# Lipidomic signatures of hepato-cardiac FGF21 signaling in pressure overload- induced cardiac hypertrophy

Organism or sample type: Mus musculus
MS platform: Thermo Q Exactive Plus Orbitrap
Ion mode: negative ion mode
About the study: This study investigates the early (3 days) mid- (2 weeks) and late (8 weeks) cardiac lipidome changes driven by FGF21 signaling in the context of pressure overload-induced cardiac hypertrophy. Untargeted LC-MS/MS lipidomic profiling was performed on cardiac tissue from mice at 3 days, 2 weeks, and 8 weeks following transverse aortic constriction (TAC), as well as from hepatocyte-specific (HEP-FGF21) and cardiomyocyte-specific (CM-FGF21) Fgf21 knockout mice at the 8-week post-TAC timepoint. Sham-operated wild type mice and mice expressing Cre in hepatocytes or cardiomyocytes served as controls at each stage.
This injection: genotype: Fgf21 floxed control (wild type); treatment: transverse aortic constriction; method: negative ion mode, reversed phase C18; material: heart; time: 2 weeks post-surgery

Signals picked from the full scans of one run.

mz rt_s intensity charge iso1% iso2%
260.8990 180 2.1e5 - - -
455.2324 180 1.9e5 - - -
722.5998 180 1.6e5 - - -
837.4904 180 7.7e4 - - -
757.0854 180 7.0e4 - - -
313.8630 180 6.8e4 - - -
331.8293 180 6.6e4 - - -
403.0214 180 6.4e4 - - -
547.0216 180 6.4e4 - - -
325.1849 181 3.2e5 1 23 -
339.2005 181 1.6e5 - - -
343.8533 181 1.6e5 - - -
403.3070 181 1.3e5 - - -
332.8272 181 1.2e5 - - -
491.7838 181 1.1e5 - - -
565.7143 181 8.1e4 - - -
528.1871 181 8.0e4 - - -
245.0041 181 7.5e4 - - -
551.0334 181 7.0e4 - - -
593.0435 181 7.0e4 - - -
323.8852 181 6.6e4 - - -
619.0213 181 6.4e4 - - -
780.5222 182 2.6e5 1 40 -
490.7863 182 1.4e5 - - -
440.2240 182 1.1e5 - - -
531.1865 182 1.1e5 - - -
337.0299 182 9.9e4 - - -
473.2829 182 9.7e4 - - -
262.9951 182 9.2e4 - - -
525.1881 182 8.7e4 - - -
265.1481 182 8.0e4 - - -
529.1855 182 7.2e4 - - -
230.9877 182 6.6e4 - - -
513.0191 182 6.4e4 - - -
194.9050 182 6.4e4 - - -
152.9957 182 1.0e5 - - -
293.1763 182 9.0e4 - - -
301.0120 182 7.8e4 - - -
479.0340 182 6.9e4 - - -
351.0091 183 1.2e5 - - -
323.0138 183 1.2e5 - - -
405.0170 183 9.0e4 - - -
308.9980 183 8.7e4 - - -
383.0156 183 8.6e4 - - -
455.0145 183 7.4e4 - - -
369.0359 183 7.2e4 - - -
385.0113 183 7.0e4 - - -
193.0861 183 6.5e4 - - -
413.0256 183 6.4e4 - - -
241.0103 184 1.3e5 - - -
387.0267 184 1.1e5 - - -
373.0111 184 1.1e5 - - -
341.0042 184 1.1e5 - - -
415.0215 184 8.7e4 - - -
469.0294 184 8.2e4 - - -
529.0305 184 8.0e4 - - -
333.0187 184 7.6e4 - - -
579.0278 184 6.9e4 - - -
519.0268 184 6.5e4 - - -
435.0077 184 6.4e4 - - -
276.9915 184 6.3e4 - - -
397.0310 184 8.1e4 - - -
238.9946 184 7.5e4 - - -
736.5204 191 6.3e4 - - -
492.3466 191 1.7e5 1 30 -
866.5571 198 7.6e4 1 67 -
494.3623 198 7.4e4 - - -
839.4882 199 1.4e5 1 51 -
511.2774 202 8.6e4 1 34 -
815.4885 204 1.3e5 - - -
234.8196 206 1.1e5 - - -
866.5559 211 7.4e4 - - -
882.5517 212 1.1e5 1 53 -
300.7845 212 9.4e4 - - -
791.4881 215 1.1e5 1 56 -
650.4413 216 1.4e5 1 30 -
818.5568 216 7.6e4 1 49 -
173.9251 216 1.3e5 - - -
222.8839 220 1.3e5 - - -
767.4880 222 1.6e5 1 49 -
212.9973 225 7.1e4 - - -
841.5038 228 3.1e5 1 46 15
415.2118 228 1.1e5 - - -
186.9978 229 8.6e4 - - -
337.0299 229 6.8e4 - - -
291.0075 230 1.1e5 - - -
428.1876 230 1.1e5 - - -
419.0329 230 8.3e4 - - -
245.0043 230 7.6e4 - - -
397.0312 230 6.7e4 - - -
526.1700 231 1.2e5 1 38 -
415.0216 231 7.2e4 - - -
412.1928 231 2.5e5 1 27 -
511.2772 231 1.3e5 - - -
212.9973 231 7.4e4 - - -
355.0203 233 1.0e5 - - -
529.0307 233 7.5e4 - - -
867.5195 233 3.5e5 1 63 18
230.9883 233 6.9e4 - - -
314.8660 234 6.4e4 - - -
409.2057 235 6.7e4 - - -
806.5355 235 9.0e4 1 60 -
855.5039 237 7.3e4 1 53 -
870.5304 237 1.3e5 1 54 -
820.5139 237 1.0e5 1 26 -
200.8508 239 2.4e5 - - -
299.7766 240 8.2e4 - - -
882.5517 245 7.2e4 - - -
638.4410 246 7.2e4 1 38 -
804.5196 249 6.4e4 - - -
793.5037 250 2.8e5 1 46 12
782.4777 250 1.2e5 1 42 -
854.4990 252 1.8e5 1 58 17
867.5195 253 1.9e5 1 57 -
843.5194 253 1.0e5 1 52 -
819.5196 253 1.8e5 1 52 -
905.5203 255 7.0e4 1 52 -
764.4670 255 1.9e5 1 49 -
767.4879 256 7.9e4 1 34 -
880.5150 258 2.5e5 - - -
846.5302 259 2.9e5 1 61 18
219.8322 259 1.9e5 - - -
198.8735 260 2.1e5 - - -
822.5305 261 1.7e5 1 52 -
778.5040 263 7.4e4 1 50 -
417.8763 266 1.3e5 - - -
197.8557 266 1.0e5 - - -
831.5027 266 1.2e5 1 38 -
796.5143 266 6.5e4 - - -
910.5828 269 6.9e4 1 62 -
830.4987 269 1.8e5 - - -
855.5036 270 1.7e5 1 54 -
869.5348 271 8.1e4 1 59 -
817.5034 272 8.4e4 - - -
690.4507 272 7.8e4 1 33 -
1021.4752 272 1.1e5 1 53 -
793.5033 272 6.7e4 1 46 -
758.4770 273 8.5e4 1 42 -
402.8810 274 1.2e5 - - -
772.5143 274 9.8e4 1 45 -
324.8945 274 6.3e4 - - -
808.4931 275 3.5e5 1 50 15
217.8776 275 9.3e4 - - -
882.5504 275 8.9e4 1 58 -
190.8583 275 8.0e4 - - -
821.5906 275 1.1e5 1 48 -
795.5193 275 9.6e4 1 47 -
244.8970 275 8.6e4 - - -
717.4719 277 6.3e4 1 49 -
243.8992 279 8.6e4 - - -
243.9528 280 1.1e5 - - -
761.5455 280 1.5e5 1 51 -
806.5353 281 1.0e5 - - -
340.9409 283 6.7e4 - - -
846.5299 284 1.0e5 1 51 -
259.9040 284 7.3e4 - - -
832.5147 284 7.2e4 - - -
277.8748 285 1.1e5 - - -
283.7816 285 1.0e5 - - -
840.5402 286 6.5e4 - - -
288.9038 286 6.4e4 - - -
216.8453 286 1.0e5 - - -
322.7979 286 8.0e4 - - -
744.4912 286 6.7e4 - - -
212.9972 287 9.0e4 - - -
245.0040 287 7.2e4 - - -
938.5930 288 2.0e5 1 71 -
250.9946 288 1.5e5 - - -
1071.4911 288 7.6e4 1 62 -
336.9933 288 6.7e4 - - -
332.8271 288 1.8e5 - - -
933.4226 288 1.7e5 1 53 -
762.5084 288 1.0e5 1 38 -
359.8459 289 1.6e5 - - -
860.5456 289 1.2e5 1 57 -
932.4241 289 8.1e4 - - -
183.9161 289 7.3e4 - - -
183.8549 290 1.0e5 - - -
349.8170 290 9.7e4 - - -
256.9551 290 6.5e4 - - -
743.4875 291 1.4e5 - - -
212.9970 291 7.4e4 - - -
334.8240 291 6.6e4 - - -
212.9101 291 3.4e5 - - -
227.9064 291 6.9e4 - - -
898.5617 292 2.5e5 1 53 22
894.5665 293 6.8e4 1 59 -
734.4775 293 6.5e4 - - -
446.8040 293 7.4e4 - - -
834.5300 294 2.0e5 1 48 -
409.3116 294 1.3e5 - - -
874.5615 296 1.9e5 1 50 22
495.0283 296 6.5e4 - - -
287.9037 297 3.0e5 - - -
229.8610 297 2.0e5 - - -
971.4596 297 1.0e5 1 55 -
307.0023 297 8.6e4 - - -
807.5382 298 6.3e4 - - -
218.9880 299 1.4e5 - - -
245.0040 299 7.5e4 - - -
